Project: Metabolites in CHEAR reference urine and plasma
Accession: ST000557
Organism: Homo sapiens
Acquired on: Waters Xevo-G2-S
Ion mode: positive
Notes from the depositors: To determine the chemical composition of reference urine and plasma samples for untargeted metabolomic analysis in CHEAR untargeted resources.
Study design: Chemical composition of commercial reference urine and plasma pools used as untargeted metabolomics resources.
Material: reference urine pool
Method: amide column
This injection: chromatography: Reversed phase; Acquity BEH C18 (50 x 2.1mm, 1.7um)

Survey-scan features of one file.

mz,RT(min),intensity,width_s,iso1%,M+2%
385.205,1.43,8.8e2,9,-,-
499.402,1.43,8.4e2,36,-,-
370.228,1.43,8.2e2,8,-,-
418.025,1.43,7.8e2,8,-,-
478.291,1.43,7.2e2,12,-,-
653.400,1.43,6.9e2,12,-,-
548.284,1.43,6.7e2,11,-,-
377.201,1.43,4.6e2,8,-,-
766.535,1.44,1.4e3,11,-,-
499.396,1.44,1.1e3,18,-,-
635.460,1.44,1.1e3,17,-,-
824.224,1.44,9.7e2,13,-,-
541.252,1.44,6.8e2,7,-,-
502.301,1.46,1.4e3,17,-,-
460.300,1.46,1.2e3,18,-,-
359.965,1.46,8.4e2,17,-,-
516.296,1.46,8.2e2,22,-,-
355.172,1.46,7.9e2,10,-,-
503.331,1.48,1.5e3,10,-,-
372.227,1.48,1.4e3,17,-,-
602.464,1.48,1.1e3,11,-,-
771.172,1.48,1.1e3,10,-,-
147.092,1.48,1.1e3,17,-,-
635.450,1.48,1.1e3,7,-,-
350.222,1.48,9.7e2,6,-,-
771.116,1.48,9.5e2,4,-,-
419.022,1.48,9.5e2,5,-,-
516.312,1.48,9.0e2,7,-,-
253.134,1.48,8.0e2,6,-,-
723.508,1.48,7.9e2,17,-,-
656.532,1.48,6.1e2,13,-,-
472.277,1.50,1.4e3,26,-,-
446.290,1.50,1.4e3,9,-,-
558.437,1.50,1.2e3,13,-,-
161.109,1.50,1.1e3,32,-,-
768.135,1.50,1.0e3,19,-,-
756.081,1.50,9.5e2,18,-,-
716.093,1.50,8.2e2,17,-,-
377.120,1.50,8.0e2,9,-,-
690.521,1.50,6.8e2,7,-,-
